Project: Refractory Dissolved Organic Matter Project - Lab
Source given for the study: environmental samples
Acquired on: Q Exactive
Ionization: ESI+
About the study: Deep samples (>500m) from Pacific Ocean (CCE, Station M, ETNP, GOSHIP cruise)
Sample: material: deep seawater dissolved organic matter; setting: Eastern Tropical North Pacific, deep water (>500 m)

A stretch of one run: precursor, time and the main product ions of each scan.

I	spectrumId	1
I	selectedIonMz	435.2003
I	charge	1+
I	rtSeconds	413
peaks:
357.1715 = 100.0
417.1916 = 79.1
315.1608 = 76.2
403.1772 = 73.2
297.1502 = 70.7
375.1829 = 65.1
343.1561 = 60.3
403.1310 = 59.0
325.1453 = 58.3
311.1663 = 57.4
339.1612 = 55.6
361.1652 = 50.7
371.1876 = 49.6
329.1736 = 46.6
391.1758 = 46.5
329.1359 = 44.4
389.2019 = 42.7
283.1339 = 42.7
385.1669 = 41.9
297.1140 = 40.2
301.1453 = 39.2
375.1391 = 39.0
343.1927 = 37.9
311.1288 = 36.3
269.1520 = 35.9
273.1100 = 35.7
373.2004 = 35.5
255.1376 = 34.9

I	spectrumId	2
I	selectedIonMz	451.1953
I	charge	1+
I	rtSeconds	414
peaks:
451.2009 = 100.0
373.1639 = 9.0
391.1785 = 7.6
419.1708 = 7.4
313.1444 = 7.3
355.1554 = 6.9
359.1513 = 6.6
327.1604 = 6.5
433.1933 = 6.0
331.1546 = 5.5
341.1404 = 5.2
299.1282 = 4.9
285.1468 = 4.5
377.1667 = 4.4
229.1213 = 4.1
345.1732 = 3.7
389.1973 = 3.7
401.1619 = 3.7
269.1554 = 3.6
327.1237 = 3.6
217.1228 = 3.5
323.1651 = 3.5
407.2086 = 3.5
215.1073 = 3.4
405.1997 = 3.3
253.1227 = 3.3
341.1770 = 3.3
433.2324 = 3.2

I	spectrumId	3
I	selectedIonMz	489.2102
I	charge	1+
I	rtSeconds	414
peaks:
489.2173 = 100.0
471.1969 = 7.1
457.1911 = 6.3
411.1805 = 5.8
365.1769 = 4.5
445.1734 = 4.1
383.1854 = 3.9
351.1616 = 3.9
429.1925 = 3.9
427.2130 = 3.7
445.2315 = 3.7
177.0909 = 3.7
471.2469 = 3.3
425.1964 = 3.3
393.2094 = 3.2
369.1721 = 3.0
161.0963 = 3.0
397.1663 = 3.0
393.1699 = 2.8
347.1650 = 2.8
203.1070 = 2.8
121.1010 = 2.8
149.0959 = 2.7
195.1015 = 2.6
341.1751 = 2.6
327.1608 = 2.6
453.2294 = 2.6
191.1063 = 2.5

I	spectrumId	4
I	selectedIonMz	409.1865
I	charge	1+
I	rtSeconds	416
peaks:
409.1888 = 100.0
391.1779 = 27.1
271.1324 = 21.5
313.1422 = 19.6
299.1268 = 19.4
377.1572 = 19.3
331.1539 = 18.3
317.1379 = 17.2
349.1716 = 16.8
285.1455 = 13.8
359.1497 = 13.3
257.1169 = 12.8
229.1216 = 12.7
335.1569 = 12.6
289.1387 = 12.6
303.1577 = 12.5
275.1238 = 12.5
281.1152 = 11.9
243.1371 = 11.3
373.1645 = 10.8
243.1001 = 10.7
345.1630 = 10.5
215.1047 = 10.2
261.1104 = 10.0
363.1862 = 9.7
327.1580 = 9.4
231.1002 = 9.2
289.1062 = 8.9

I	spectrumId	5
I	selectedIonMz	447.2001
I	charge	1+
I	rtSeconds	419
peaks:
447.2068 = 100.0
369.1714 = 11.2
429.1882 = 9.6
387.1827 = 8.1
401.1966 = 6.7
327.1602 = 6.3
415.1761 = 6.3
309.1496 = 6.0
355.1552 = 5.8
323.1645 = 5.7
383.1865 = 5.6
341.1767 = 5.5
403.1739 = 5.5
337.1444 = 4.6
351.1607 = 4.2
295.1331 = 4.2
397.1660 = 4.0
267.1374 = 3.8
387.1429 = 3.7
337.1802 = 3.6
323.1285 = 3.6
369.1328 = 3.5
415.1288 = 3.5
369.2076 = 3.4
355.1917 = 3.3
373.1671 = 3.3
149.0957 = 3.3
165.0911 = 3.3

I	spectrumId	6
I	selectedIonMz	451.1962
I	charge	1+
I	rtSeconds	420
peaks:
451.1997 = 100.0
373.1639 = 9.4
313.1422 = 6.8
419.1696 = 6.7
341.1365 = 6.7
355.1529 = 6.1
433.1825 = 6.0
391.1761 = 5.8
299.1272 = 4.9
331.1530 = 4.7
327.1587 = 4.6
359.1488 = 4.6
401.1577 = 4.4
345.1684 = 4.3
281.1158 = 4.2
245.1164 = 3.9
377.1616 = 3.7
355.1893 = 3.7
323.1261 = 3.6
271.1306 = 3.6
369.1678 = 3.6
285.1479 = 3.5
243.1001 = 3.4
407.1669 = 3.4
231.1001 = 3.4
345.1336 = 3.4
173.0948 = 3.4
295.1315 = 3.4

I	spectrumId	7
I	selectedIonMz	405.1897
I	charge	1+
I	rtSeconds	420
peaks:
405.1921 = 100.0
327.1579 = 17.8
387.1797 = 16.0
345.1696 = 14.5
299.1630 = 12.1
373.1647 = 10.7
341.1741 = 10.4
359.1849 = 9.7
285.1476 = 9.4
313.1428 = 9.3
281.1522 = 8.6
345.1331 = 8.6
299.1271 = 7.9
355.1532 = 7.4
331.1539 = 7.2
267.1380 = 6.8
271.1332 = 6.7
369.1681 = 6.3
373.1264 = 6.2
309.1471 = 6.0
327.1216 = 6.0
295.1324 = 5.7
359.1484 = 5.7
285.1136 = 5.7
313.1789 = 5.6
257.1537 = 5.5
241.1219 = 5.4
253.1226 = 5.4

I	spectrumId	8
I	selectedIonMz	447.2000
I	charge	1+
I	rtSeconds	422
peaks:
447.2065 = 100.0
369.1682 = 8.3
429.1866 = 7.9
415.1771 = 7.4
327.1574 = 7.1
387.1790 = 6.5
351.1570 = 6.1
341.1735 = 6.1
355.1531 = 6.0
309.1462 = 5.8
323.1631 = 5.6
337.1418 = 5.3
403.1664 = 5.1
295.1360 = 4.3
373.1648 = 4.3
295.1644 = 4.2
415.1248 = 4.2
281.1519 = 4.1
383.1841 = 4.0
355.1956 = 3.9
369.2050 = 3.9
341.1360 = 3.9
401.1946 = 3.7
313.1426 = 3.7
369.1300 = 3.6
429.2278 = 3.5
385.1999 = 3.4
299.1281 = 3.3

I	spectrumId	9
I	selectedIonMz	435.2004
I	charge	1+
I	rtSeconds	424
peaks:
357.1705 = 100.0
417.1908 = 89.0
250.1066 = 72.3
329.1751 = 62.6
403.1790 = 61.2
385.1625 = 60.3
343.1550 = 57.4
375.1813 = 57.1
339.1599 = 56.4
297.1488 = 51.9
375.1408 = 51.1
311.1642 = 50.4
389.1988 = 49.9
315.1595 = 47.6
325.1443 = 45.5
361.1668 = 43.2
283.1335 = 42.5
391.1668 = 42.1
403.1304 = 41.8
399.1808 = 40.6
371.1876 = 40.6
343.1909 = 36.2
269.1536 = 35.1
357.1332 = 35.0
343.1180 = 33.4
315.1235 = 33.2
255.1367 = 33.1
367.1501 = 32.4

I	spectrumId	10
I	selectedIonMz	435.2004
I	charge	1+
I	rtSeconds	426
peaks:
357.1703 = 100.0
417.1886 = 89.8
403.1743 = 89.1
339.1592 = 73.7
329.1746 = 71.1
343.1543 = 69.4
375.1823 = 69.4
311.1637 = 62.8
389.2000 = 60.2
297.1476 = 57.6
385.1640 = 56.9
315.1595 = 53.9
359.1821 = 53.1
325.1424 = 49.4
283.1321 = 48.0
301.1427 = 45.5
391.1685 = 44.3
315.1231 = 43.9
343.1907 = 43.5
371.1871 = 43.5
243.1380 = 41.7
403.1303 = 41.7
367.1526 = 40.9
361.1633 = 40.3
229.1220 = 39.8
399.1782 = 38.5
271.1323 = 38.2
241.1223 = 37.6

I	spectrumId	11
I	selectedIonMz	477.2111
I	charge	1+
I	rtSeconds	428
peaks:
459.1936 = 100.0
445.1870 = 93.3
399.1776 = 89.3
433.1739 = 70.4
353.1738 = 63.4
417.1893 = 57.5
203.1055 = 48.7
367.1536 = 48.2
385.1654 = 47.4
403.1725 = 47.2
381.1678 = 46.8
339.1576 = 46.5
325.1425 = 44.4
311.1629 = 41.3
329.1377 = 41.2
353.1362 = 41.1
311.1260 = 40.5
165.0902 = 40.3
371.1844 = 39.0
255.1366 = 38.0
297.1464 = 37.7
229.1204 = 37.0
357.1322 = 37.0
175.1097 = 35.5
283.1317 = 34.9
357.1691 = 34.8
433.2219 = 34.5
191.1045 = 33.9

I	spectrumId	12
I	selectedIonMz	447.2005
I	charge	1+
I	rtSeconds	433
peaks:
447.2053 = 100.0
429.1847 = 7.8
369.1707 = 6.5
415.1751 = 5.6
387.1808 = 5.5
355.1539 = 5.4
323.1641 = 5.0
429.2382 = 5.0
341.1751 = 4.9
403.1688 = 4.7
383.1854 = 4.7
401.1934 = 4.2
309.1492 = 4.1
351.1596 = 3.9
295.1338 = 3.9
355.1918 = 3.8
313.1429 = 3.7
327.1598 = 3.6
385.2000 = 3.5
295.1645 = 3.5
373.1646 = 3.5
241.1218 = 3.4
337.1420 = 3.4
281.1541 = 3.1
397.1633 = 3.0
337.1807 = 3.0
255.1371 = 2.9
341.1384 = 2.9

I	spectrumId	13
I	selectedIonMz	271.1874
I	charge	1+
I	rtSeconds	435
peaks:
271.1879 = 100.0
211.1108 = 3.0
243.1369 = 2.1
225.1273 = 2.0
211.1475 = 1.8
253.1216 = 1.7
197.1321 = 1.5
229.1214 = 1.5
183.1161 = 1.4
225.1630 = 1.4
243.0986 = 1.3
253.1589 = 1.2
215.1058 = 1.2
197.0968 = 1.0
243.1721 = 0.9
211.0746 = 0.8
239.1052 = 0.8
169.0995 = 0.8
251.0487 = 0.8
201.1273 = 0.7
229.1566 = 0.7
157.1008 = 0.6
171.1170 = 0.6
201.0909 = 0.6
227.1435 = 0.5
229.0855 = 0.5
253.0851 = 0.5
185.0961 = 0.5

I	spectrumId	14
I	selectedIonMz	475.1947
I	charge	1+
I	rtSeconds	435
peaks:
475.1898 = 100.0
443.1627 = 5.4
355.1525 = 4.5
431.2063 = 4.5
457.2299 = 3.5
397.1589 = 3.2
397.2048 = 3.1
351.1577 = 3.1
457.1724 = 3.1
415.1700 = 3.0
337.1423 = 3.0
355.1897 = 2.9
413.1917 = 2.8
309.1462 = 2.7
365.1729 = 2.7
323.1633 = 2.7
415.2115 = 2.6
369.1679 = 2.6
429.2277 = 2.6
203.1054 = 2.4
399.1782 = 2.4
383.1863 = 2.3
379.1894 = 2.2
341.1735 = 2.1
383.1471 = 2.1
177.0900 = 2.0
189.0894 = 2.0
161.0952 = 2.0

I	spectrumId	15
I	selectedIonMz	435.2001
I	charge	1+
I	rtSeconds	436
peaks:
357.1704 = 100.0
343.1548 = 84.4
403.1747 = 77.4
375.1808 = 67.5
417.1912 = 64.6
311.1643 = 64.5
329.1751 = 61.6
297.1478 = 59.7
315.1588 = 55.8
325.1438 = 52.2
371.1870 = 51.3
339.1599 = 49.5
283.1323 = 47.3
361.1650 = 47.1
385.1643 = 46.3
329.1391 = 43.5
389.1985 = 43.0
375.1390 = 42.7
311.1273 = 40.6
297.1132 = 40.3
391.1695 = 40.3
231.1015 = 40.2
255.1386 = 39.7
315.1242 = 39.6
353.1800 = 37.1
325.1803 = 36.7
287.1270 = 36.1
271.1324 = 36.0

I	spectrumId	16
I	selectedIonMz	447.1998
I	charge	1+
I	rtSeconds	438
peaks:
447.2049 = 100.0
429.1853 = 8.7
369.1685 = 7.6
387.1808 = 7.2
415.1718 = 6.5
355.1530 = 6.1
327.1571 = 4.7
309.1463 = 4.7
341.1737 = 4.6
373.1647 = 4.2
281.1514 = 4.0
383.1876 = 4.0
323.1625 = 4.0
327.1210 = 4.0
299.1627 = 3.9
403.1640 = 3.9
429.2395 = 3.9
403.2137 = 3.6
341.1364 = 3.5
337.1427 = 3.5
267.1362 = 3.4
313.1417 = 3.3
397.1597 = 3.3
355.1903 = 3.3
401.2375 = 3.3
351.1643 = 3.2
299.1272 = 3.2
385.1964 = 3.2

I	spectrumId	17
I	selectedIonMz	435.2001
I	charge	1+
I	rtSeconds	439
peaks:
417.1881 = 100.0
357.1709 = 98.4
403.1752 = 91.7
375.1806 = 68.7
297.1489 = 63.9
339.1599 = 63.1
325.1443 = 51.7
385.1660 = 50.8
371.1872 = 49.8
389.1964 = 47.0
315.1595 = 46.4
343.1564 = 45.7
311.1647 = 43.4
329.1404 = 39.9
329.1716 = 39.9
283.1313 = 39.7
255.1368 = 38.5
357.1328 = 37.5
311.1275 = 37.5
243.1359 = 35.6
315.1234 = 35.5
361.1614 = 34.4
283.1693 = 34.2
373.2011 = 33.0
375.1454 = 32.7
391.1729 = 32.4
399.1829 = 32.4
245.1172 = 31.8

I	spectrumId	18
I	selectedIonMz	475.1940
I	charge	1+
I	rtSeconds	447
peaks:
475.1886 = 100.0
457.2248 = 6.0
431.2022 = 4.7
443.1591 = 4.0
397.2053 = 3.6
443.2167 = 3.1
309.1463 = 2.9
351.1949 = 2.9
383.1870 = 2.8
337.1429 = 2.8
177.0899 = 2.6
355.1531 = 2.6
369.1690 = 2.6
457.1783 = 2.5
379.1886 = 2.5
365.1729 = 2.5
383.1476 = 2.4
337.1784 = 2.4
415.1743 = 2.4
323.1260 = 2.4
135.0795 = 2.3
369.2037 = 2.3
429.1873 = 2.3
151.0740 = 2.2
355.1893 = 2.2
179.1048 = 2.2
217.1206 = 2.2
217.0846 = 2.2

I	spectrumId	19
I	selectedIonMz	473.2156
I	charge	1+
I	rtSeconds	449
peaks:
455.1996 = 100.0
441.1939 = 80.7
413.1980 = 59.5
395.1857 = 58.9
429.2330 = 56.3
455.2575 = 54.9
367.1922 = 54.7
409.1974 = 54.4
335.1648 = 52.9
427.2079 = 51.1
353.1766 = 50.8
429.1902 = 44.3
399.1829 = 39.5
151.0755 = 39.1
381.2072 = 38.9
339.1244 = 38.3
377.1769 = 35.7
325.1810 = 35.2
321.1497 = 34.5
339.1609 = 34.0
363.1613 = 33.4
367.1545 = 33.2
145.1013 = 33.0
307.1705 = 32.9
173.0963 = 32.8
229.1235 = 32.8
135.0799 = 32.4
163.1123 = 32.3

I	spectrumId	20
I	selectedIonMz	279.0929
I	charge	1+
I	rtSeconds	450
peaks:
279.0949 = 100.0
251.1429 = 8.0
251.1068 = 6.3
219.1347 = 4.4
223.1120 = 4.4
237.1278 = 4.3
219.0999 = 4.1
233.1318 = 3.5
233.1528 = 3.2
219.0546 = 3.0
237.0901 = 2.9
261.1485 = 2.6
219.1171 = 2.5
261.1105 = 2.4
205.0856 = 2.3
201.0900 = 2.2
264.1122 = 2.1
247.1322 = 2.1
261.1271 = 2.0
247.0947 = 2.0
235.1482 = 1.9
223.1479 = 1.8
236.1189 = 1.8
177.0896 = 1.8
255.0226 = 1.8
205.1217 = 1.7
191.1060 = 1.6
187.1104 = 1.6

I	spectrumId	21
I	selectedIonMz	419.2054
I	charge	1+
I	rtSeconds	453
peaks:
341.1769 = 100.0
401.1951 = 85.3
327.1606 = 78.5
359.1865 = 75.3
387.1810 = 73.7
375.1775 = 67.1
373.2027 = 65.3
345.1711 = 57.7
387.1392 = 57.2
355.1924 = 56.7
313.1480 = 53.2
359.1502 = 53.2
341.1396 = 49.9
313.1812 = 49.8
369.1726 = 48.5
281.1523 = 47.7
299.1608 = 42.9
299.1319 = 41.0
271.1684 = 40.9
281.1167 = 40.9
295.1669 = 40.0
229.1218 = 39.9
285.1472 = 38.9
383.1876 = 38.9
309.1500 = 37.0
327.1249 = 36.2
255.1373 = 35.5
271.1318 = 35.2

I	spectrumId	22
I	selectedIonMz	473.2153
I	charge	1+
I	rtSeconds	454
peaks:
473.2219 = 100.0
455.1994 = 6.4
413.1943 = 6.1
441.1909 = 6.0
395.1849 = 5.5
367.1906 = 5.3
429.2328 = 4.6
321.1486 = 4.5
349.1794 = 4.3
455.2610 = 4.2
353.1758 = 3.9
427.2130 = 3.7
335.1668 = 3.6
381.1714 = 3.5
189.0918 = 3.2
253.1235 = 3.0
339.1967 = 2.9
385.2040 = 2.9
159.1168 = 2.9
339.1606 = 2.8
271.1339 = 2.7
437.2361 = 2.7
307.1698 = 2.7
171.1169 = 2.7
377.1748 = 2.6
177.0918 = 2.6
325.1443 = 2.6
381.2085 = 2.5

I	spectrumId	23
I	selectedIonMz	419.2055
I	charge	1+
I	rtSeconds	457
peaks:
419.2118 = 100.0
401.1971 = 13.8
341.1749 = 12.4
369.1704 = 9.9
359.1841 = 9.5
359.1490 = 9.2
387.1783 = 8.9
327.1592 = 8.3
355.1911 = 8.1
373.2001 = 8.1
375.1774 = 8.1
313.1770 = 8.0
387.1391 = 7.1
313.1501 = 6.9
323.1639 = 6.6
309.1492 = 6.3
299.1631 = 6.2
345.1698 = 6.0
295.1685 = 6.0
281.1546 = 5.9
285.1480 = 5.6
341.1380 = 5.3
355.1550 = 5.0
383.1812 = 4.8
401.1567 = 4.8
225.1263 = 4.7
299.1253 = 4.6
241.1213 = 4.6

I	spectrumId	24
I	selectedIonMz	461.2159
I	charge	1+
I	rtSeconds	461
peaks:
443.2018 = 100.0
383.1846 = 90.9
429.1933 = 84.8
323.1628 = 78.2
401.1963 = 73.1
417.1851 = 69.2
355.1889 = 68.4
365.1739 = 63.9
341.1736 = 63.5
387.1805 = 60.2
415.2151 = 59.8
397.2024 = 59.7
429.1458 = 56.1
355.1530 = 55.7
401.1531 = 55.6
337.1785 = 54.6
369.1687 = 52.6
203.1051 = 51.5
309.1473 = 49.3
411.1799 = 48.7
383.2220 = 47.3
295.1674 = 46.6
217.1209 = 44.7
351.1573 = 44.2
397.2394 = 43.9
369.2064 = 43.7
399.2157 = 43.6
417.2270 = 42.7

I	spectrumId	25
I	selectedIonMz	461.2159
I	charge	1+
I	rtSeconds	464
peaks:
383.1863 = 100.0
443.2030 = 89.0
429.1931 = 79.9
355.1902 = 79.5
323.1650 = 66.3
401.1967 = 59.3
351.1556 = 54.8
417.1825 = 54.5
415.2101 = 54.1
411.1753 = 53.5
365.1758 = 50.8
341.1753 = 48.5
337.1813 = 46.5
369.1705 = 46.4
327.1610 = 45.8
443.2470 = 44.8
387.1836 = 44.8
399.2142 = 44.5
417.2271 = 43.7
163.0751 = 42.7
383.2246 = 42.4
355.2286 = 41.0
253.1221 = 39.8
137.0953 = 39.4
369.2065 = 38.3
425.2352 = 38.2
309.1471 = 37.9
257.1175 = 37.5

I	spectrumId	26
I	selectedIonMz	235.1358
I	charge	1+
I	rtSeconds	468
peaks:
207.1158 = 100.0
223.0494 = 99.3
220.1234 = 91.2
175.1109 = 80.9
175.0753 = 65.9
215.0453 = 63.7

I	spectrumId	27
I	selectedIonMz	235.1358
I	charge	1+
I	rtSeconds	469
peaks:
207.1165 = 100.0
223.0490 = 78.8
220.1244 = 72.0
175.1114 = 63.6
215.0447 = 56.9
191.0440 = 55.1
175.0751 = 50.9

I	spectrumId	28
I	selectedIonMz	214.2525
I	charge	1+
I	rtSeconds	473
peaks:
214.2521 = 100.0
213.0693 = 21.9
214.0753 = 17.8

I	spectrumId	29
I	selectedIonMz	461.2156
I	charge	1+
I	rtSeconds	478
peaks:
383.1864 = 100.0
231.2515 = 91.0
429.1906 = 83.7
230.2479 = 77.7
443.2007 = 76.6
415.2097 = 65.2
323.1646 = 62.0
355.1905 = 61.7
337.1812 = 55.0
369.1707 = 53.8
341.1758 = 52.1
309.1487 = 51.8
401.1974 = 51.3
351.1608 = 51.2
417.1899 = 50.2
243.1371 = 47.4
281.1537 = 46.7
411.1812 = 46.0
107.0853 = 43.6
365.1761 = 42.6
397.2406 = 42.2
259.1320 = 40.9
425.2342 = 40.4
189.0910 = 40.0
295.1697 = 40.0
177.0907 = 39.9
149.0954 = 39.7
341.1389 = 39.0

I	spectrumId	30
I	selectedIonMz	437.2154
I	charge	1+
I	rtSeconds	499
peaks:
437.2190 = 100.0
405.1875 = 41.1
361.1976 = 19.2
329.1709 = 6.9
263.1242 = 4.1
419.2220 = 3.8
219.1349 = 3.6
401.1577 = 3.1
391.2248 = 3.0
327.1584 = 2.9
299.1639 = 2.9
285.1480 = 2.8
377.2053 = 2.4
281.1531 = 2.4
229.1217 = 2.4
257.1163 = 2.2
123.0795 = 2.2
233.1164 = 2.1
345.1721 = 2.1
313.1418 = 2.0
401.1982 = 2.0
219.1002 = 1.9
317.1763 = 1.8
323.1637 = 1.8
165.0894 = 1.8
185.1314 = 1.8
135.0791 = 1.8
271.1330 = 1.8

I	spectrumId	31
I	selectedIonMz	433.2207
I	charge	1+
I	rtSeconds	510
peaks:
415.2095 = 100.0
355.1895 = 89.4
389.1932 = 85.2
401.1977 = 84.3
341.1743 = 78.5
337.1790 = 71.2
373.2031 = 58.5
295.1654 = 55.2
373.1639 = 52.6
397.1989 = 52.5
383.1851 = 51.6
341.1367 = 50.3
295.1322 = 49.6
401.1564 = 48.9
313.1806 = 48.6
327.1943 = 48.4
299.1623 = 47.1
203.1050 = 46.5
387.2171 = 46.2
355.1529 = 45.2
359.1862 = 44.9
323.1640 = 44.1
369.2049 = 42.8
309.1832 = 42.5
327.1581 = 42.4
229.1214 = 40.4
267.1379 = 39.5
285.1474 = 39.1

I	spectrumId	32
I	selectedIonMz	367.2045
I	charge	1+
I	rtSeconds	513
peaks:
367.2051 = 100.0
367.2444 = 14.6

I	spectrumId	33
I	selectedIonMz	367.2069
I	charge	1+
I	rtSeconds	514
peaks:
367.2072 = 100.0
307.1698 = 0.5

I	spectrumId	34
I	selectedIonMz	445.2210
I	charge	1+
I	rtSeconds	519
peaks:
445.2251 = 100.0
385.2008 = 7.6
367.1900 = 5.7
339.1962 = 5.5
427.2031 = 5.4
427.2540 = 5.3
367.2271 = 4.9
353.1747 = 4.5
413.1918 = 4.4
371.1858 = 4.3
399.2106 = 4.2
325.1803 = 4.2
311.1638 = 4.0
381.2430 = 4.0
307.1687 = 3.6
401.2323 = 3.5
335.1636 = 3.4
349.1801 = 3.4
119.0848 = 3.3
161.0958 = 3.2
321.1857 = 3.0
413.2323 = 3.0
109.1005 = 3.0
187.1107 = 2.9
297.1852 = 2.9
107.0852 = 2.9
217.1215 = 2.9
199.1113 = 2.8

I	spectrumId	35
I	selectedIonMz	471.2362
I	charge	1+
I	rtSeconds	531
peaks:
471.2419 = 100.0
439.2134 = 6.1
453.2647 = 4.7
453.2249 = 4.5
427.2483 = 3.9
411.2150 = 3.6
397.2021 = 3.4
375.1951 = 3.3
427.2064 = 3.3
421.1989 = 3.2
229.1211 = 3.1
321.1830 = 3.1
347.1995 = 3.1
267.1735 = 2.9
411.1767 = 2.9
189.0896 = 2.8
133.0997 = 2.8
351.1947 = 2.8
107.0848 = 2.7
203.1053 = 2.7
145.1003 = 2.7
217.1201 = 2.7
407.2567 = 2.7
171.1151 = 2.7
191.1048 = 2.7
267.1377 = 2.7
393.2065 = 2.7
109.0644 = 2.6

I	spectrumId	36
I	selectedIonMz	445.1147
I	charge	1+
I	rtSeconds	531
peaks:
445.1153 = 100.0
430.0898 = 1.3
385.2013 = 1.0
367.1918 = 1.0
427.2071 = 1.0
413.1937 = 0.9
349.1799 = 0.9
353.1740 = 0.8
325.1795 = 0.7
297.1845 = 0.7
339.1939 = 0.7
307.1682 = 0.6
401.2317 = 0.6
427.2506 = 0.6
309.1846 = 0.6
311.1633 = 0.6
279.1358 = 0.5
409.2485 = 0.5
395.2211 = 0.5
161.1309 = 0.5
239.1410 = 0.5
323.2001 = 0.5
283.1691 = 0.5
203.1063 = 0.5

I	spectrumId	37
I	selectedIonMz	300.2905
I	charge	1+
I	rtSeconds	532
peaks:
300.2892 = 100.0
104.0702 = 4.5

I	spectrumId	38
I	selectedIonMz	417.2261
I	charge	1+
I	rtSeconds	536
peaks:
357.2069 = 100.0
357.1714 = 98.4
339.1944 = 95.0
399.2152 = 91.0
385.1990 = 85.0
385.1635 = 75.3
325.1482 = 72.4
325.1786 = 66.2
371.2206 = 61.2
367.1888 = 59.6
407.9988 = 59.0
297.1823 = 56.8
311.1990 = 56.1
119.0845 = 55.7
339.1593 = 52.8
343.1913 = 52.8
381.1659 = 49.2
381.2058 = 48.7
353.1757 = 46.4
159.1156 = 44.6
255.1361 = 44.6
297.1467 = 43.9
373.1974 = 43.7
121.1000 = 43.0
285.1490 = 43.0
315.1581 = 41.9
321.1844 = 40.3
279.1371 = 40.3

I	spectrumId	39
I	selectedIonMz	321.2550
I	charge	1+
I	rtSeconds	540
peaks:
321.2528 = 100.0
289.2267 = 59.8
289.1801 = 2.0

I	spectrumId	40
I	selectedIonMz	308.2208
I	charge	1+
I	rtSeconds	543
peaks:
308.2182 = 100.0
142.0605 = 1.7
276.1975 = 1.3
212.0287 = 1.3
110.1024 = 1.2
294.1371 = 1.1
73.9314 = 1.1
172.1265 = 1.1
91.0074 = 1.1
255.2204 = 1.1
158.9920 = 1.0
127.0354 = 1.0
51.0315 = 1.0
60.9882 = 0.9

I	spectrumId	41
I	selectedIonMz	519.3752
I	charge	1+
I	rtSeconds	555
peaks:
519.3729 = 100.0
318.2389 = 10.2
483.2350 = 3.9
487.2277 = 2.6
501.2830 = 2.4
175.1101 = 2.2
251.1420 = 2.2
157.0992 = 1.8
289.0795 = 1.6
241.1212 = 1.4
504.0082 = 1.4
161.0960 = 1.4
353.0723 = 1.3
475.2710 = 1.3
173.0472 = 1.3
339.1951 = 1.3
397.0922 = 1.3
423.2559 = 1.2
464.1786 = 1.2
275.1421 = 1.2
285.1483 = 1.2
91.0345 = 1.1
137.8307 = 1.1
253.1238 = 1.1
428.1435 = 1.1
203.1047 = 1.1

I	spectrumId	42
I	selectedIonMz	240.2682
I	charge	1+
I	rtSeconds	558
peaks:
240.2677 = 100.0
58.0647 = 3.8

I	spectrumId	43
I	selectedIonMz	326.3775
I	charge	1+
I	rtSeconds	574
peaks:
326.3770 = 100.0
266.1249 = 0.6
280.1790 = 0.5

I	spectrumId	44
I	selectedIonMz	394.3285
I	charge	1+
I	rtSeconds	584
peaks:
383.9962 = 100.0
385.0000 = 24.5
344.2989 = 22.1
385.8475 = 20.7
263.7887 = 17.2
83.0383 = 16.9
126.0855 = 16.4
356.1171 = 16.1
86.0075 = 15.7
270.2796 = 15.6
102.0480 = 15.5
88.1204 = 14.7
157.8817 = 14.5
61.0205 = 14.4
336.2369 = 14.1
386.8587 = 14.1
74.0178 = 13.8
50.9288 = 12.1

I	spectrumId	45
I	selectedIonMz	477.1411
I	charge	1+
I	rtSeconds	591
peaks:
477.1402 = 100.0
277.1776 = 39.3
441.2269 = 31.4
255.0835 = 30.7
407.0465 = 22.2
235.1316 = 20.0
121.1007 = 17.0
293.1513 = 15.6
369.3207 = 15.3
459.2549 = 15.2
360.0453 = 14.6
337.6690 = 14.1
380.0141 = 14.1
107.0853 = 13.8
164.9239 = 13.6
84.0850 = 13.6
173.0965 = 13.4
221.0081 = 13.4
70.0778 = 12.9
64.0902 = 12.5
51.0106 = 11.4

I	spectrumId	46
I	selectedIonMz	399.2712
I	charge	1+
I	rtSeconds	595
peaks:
399.2715 = 100.0
381.2418 = 1.9
367.2256 = 1.6
339.2313 = 1.6
383.9980 = 1.2
353.2451 = 1.1
367.1855 = 1.0
325.1785 = 1.0
243.1378 = 1.0
361.2358 = 0.9
339.1974 = 0.9
81.0789 = 0.8
283.1677 = 0.8
161.1314 = 0.7
333.9327 = 0.7
170.0404 = 0.7
155.9799 = 0.7
335.1996 = 0.7
134.9064 = 0.7
88.9495 = 0.6
276.0838 = 0.6
50.9468 = 0.6

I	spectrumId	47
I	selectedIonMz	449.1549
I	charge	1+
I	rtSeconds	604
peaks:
421.1330 = 100.0
426.1381 = 50.1
444.1493 = 37.7
403.1219 = 24.9
383.0966 = 11.4
133.0643 = 10.0
449.1514 = 9.9
408.1257 = 5.7
367.1064 = 3.3
381.0841 = 2.9
365.0884 = 2.9
401.1116 = 2.6
406.1189 = 2.4
229.0316 = 2.2
439.1482 = 2.1
389.2144 = 2.0

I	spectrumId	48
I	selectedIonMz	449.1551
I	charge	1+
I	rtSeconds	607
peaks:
421.1327 = 100.0
403.1224 = 28.8
426.1379 = 28.6
444.1487 = 21.8
383.0959 = 16.4
449.1496 = 4.2
406.1129 = 3.7
401.1075 = 3.7
408.1256 = 3.6
367.0971 = 2.9
385.1156 = 2.8

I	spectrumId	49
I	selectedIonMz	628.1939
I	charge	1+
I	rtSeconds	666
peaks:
133.0851 = 100.0
286.1809 = 47.0
283.1925 = 43.7
564.0064 = 41.5
108.0984 = 40.2
92.9111 = 39.5
173.8787 = 39.5
194.8229 = 39.5
209.2022 = 39.2
295.9219 = 39.1
149.9939 = 38.4
560.5771 = 37.7
440.0451 = 37.5
177.9274 = 36.9
579.0845 = 36.9
260.9286 = 36.7
55.9658 = 36.7
340.3185 = 36.5
69.0024 = 34.3
102.9932 = 34.1

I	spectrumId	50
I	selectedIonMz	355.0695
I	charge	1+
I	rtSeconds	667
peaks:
91.0570 = 100.0
285.0091 = 85.4
355.0660 = 83.9
303.0197 = 48.0
268.9773 = 31.3
114.0730 = 29.4
286.9891 = 23.1
73.0464 = 8.6
304.9995 = 3.8
231.0784 = 3.8
267.0002 = 2.5
202.9628 = 2.4
175.0151 = 2.3
124.9534 = 2.3
153.0246 = 2.3
344.1076 = 2.3
187.0707 = 2.2
136.0337 = 2.2
269.9582 = 2.1

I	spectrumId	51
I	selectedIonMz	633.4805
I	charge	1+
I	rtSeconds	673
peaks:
266.1718 = 100.0
491.3424 = 21.2
517.4249 = 9.8
227.1656 = 9.1
346.9323 = 5.7
238.2474 = 5.4
270.1903 = 5.3
210.0660 = 5.3
177.0422 = 5.3
122.0396 = 5.2
372.6864 = 5.1
362.0767 = 4.9
83.9187 = 4.9
137.8165 = 4.8
109.9803 = 4.7
119.9541 = 4.5
76.0085 = 4.4
55.0371 = 4.2
